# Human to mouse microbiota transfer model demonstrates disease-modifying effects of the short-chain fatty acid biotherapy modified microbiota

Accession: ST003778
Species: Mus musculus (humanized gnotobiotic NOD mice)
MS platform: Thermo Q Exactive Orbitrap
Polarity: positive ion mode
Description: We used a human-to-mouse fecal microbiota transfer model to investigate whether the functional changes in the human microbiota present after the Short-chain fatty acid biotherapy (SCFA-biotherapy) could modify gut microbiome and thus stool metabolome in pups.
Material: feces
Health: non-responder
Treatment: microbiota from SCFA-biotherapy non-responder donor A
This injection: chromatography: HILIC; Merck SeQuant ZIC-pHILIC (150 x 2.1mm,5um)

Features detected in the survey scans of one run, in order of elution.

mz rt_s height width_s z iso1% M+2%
512.2686 282 9.4e5 7 - - -
347.2434 283 3.4e6 6 1 22 -
542.2718 283 2.5e6 7 1 43 -
556.2992 283 2.1e6 8 - - -
506.2807 284 9.9e5 14 - - -
347.1597 284 9.5e5 6 - - -
471.3474 286 4.4e6 14 - - -
357.3009 286 3.4e6 14 1 30 -
455.3521 286 2.8e6 13 - - -
397.3137 286 1.0e6 14 - - -
385.3467 286 9.2e5 11 - - -
339.2897 287 1.3e6 15 - - -
504.3702 287 1.1e6 12 - - -
309.0872 287 9.5e5 10 - - -
228.1793 287 9.5e5 17 - - -
413.3783 287 9.4e5 14 - - -
485.3270 287 9.1e5 13 - - -
517.3022 288 1.8e6 49 - - -
501.3227 288 1.5e6 13 - - -
377.2673 289 2.3e6 13 - - -
459.3824 289 1.5e6 13 1 36 -
338.2774 289 1.2e6 14 - - -
550.3335 289 1.1e6 14 - - -
480.4058 289 8.9e5 13 - - -
491.3730 290 2.0e6 14 1 36 -
502.3546 290 1.0e6 11 - - -
588.3435 290 9.3e5 17 - - -
480.2788 290 2.5e6 15 1 38 -
499.2935 290 1.2e6 13 - - -
458.3715 291 2.3e6 13 - - -
475.3785 291 9.0e5 12 - - -
431.3164 291 8.6e5 14 - - -
212.0957 292 2.5e6 13 - - -
423.3625 292 1.9e6 14 - - -
536.3274 292 1.0e6 8 - - -
433.3318 292 9.3e5 14 - - -
300.2900 292 9.0e5 13 - - -
538.2818 293 2.3e6 22 1 30 -
520.3697 293 1.7e6 12 - - -
472.3508 293 1.4e6 14 - - -
357.2051 293 1.3e6 18 - - -
415.2117 293 9.5e5 6 - - -
468.2142 293 8.9e5 10 - - -
474.3649 293 8.8e5 13 - - -
325.1550 294 1.1e6 14 - - -
279.1713 295 2.9e6 16 - - -
305.1878 295 1.9e6 12 - - -
547.3090 295 1.6e6 17 - - -
330.2389 295 1.2e6 13 - - -
391.2864 296 4.6e6 10 1 24 -
423.2745 296 4.5e6 10 - - -
341.1709 296 4.1e6 20 - - -
373.2763 296 4.1e6 9 1 24 -
549.3261 296 4.0e6 14 1 38 -
355.2640 296 2.7e6 7 - - -
609.3294 296 2.1e6 12 - - -
477.2719 296 1.6e6 12 - - -
431.2789 296 1.6e6 13 - - -
395.2433 296 1.3e6 12 - - -
484.3642 296 1.0e6 18 - - -
413.1738 297 3.2e6 21 1 21 -
460.2916 297 2.8e6 8 1 31 -
532.2949 297 2.8e6 11 - - -
411.2378 297 2.4e6 13 - - -
374.2420 297 2.2e6 15 - - -
303.1919 297 2.1e6 10 - - -
817.5821 297 1.9e6 6 1 68 -
369.2269 297 1.9e6 13 - - -
407.2398 297 1.7e6 8 - - -
504.2927 297 1.7e6 7 - - -
630.2997 297 1.7e6 14 - - -
450.2969 297 1.6e6 9 - - -
265.1435 297 1.0e6 31 - - -
319.1654 298 3.5e6 8 - - -
337.1770 298 3.2e6 11 - - -
362.1727 298 2.5e6 8 - - -
393.2282 298 2.4e6 15 - - -
332.2196 298 2.3e6 9 - - -
409.2210 298 1.7e6 12 - - -
611.2668 298 1.6e6 9 - - -
375.2168 298 1.6e6 35 - - -
273.1846 298 1.4e6 9 - - -
307.1910 298 1.3e6 14 - - -
361.1758 298 1.2e6 9 - - -
650.3399 298 1.1e6 7 - - -
389.1929 298 1.0e6 25 - - -
468.3075 299 4.0e6 7 - - -
311.2223 299 3.5e6 8 - - -
334.1777 299 2.8e6 6 - - -
446.2764 299 2.8e6 7 - - -
251.1647 299 2.8e6 11 - - -
444.2601 299 2.1e6 11 - - -
364.1877 299 2.0e6 13 - - -
367.2107 299 1.9e6 14 - - -
402.2493 299 1.8e6 12 - - -
316.2243 299 1.8e6 12 - - -
329.2325 299 1.7e6 8 - - -
429.2482 299 1.7e6 9 - - -
351.1918 299 1.6e6 9 - - -
388.1872 299 1.6e6 8 - - -
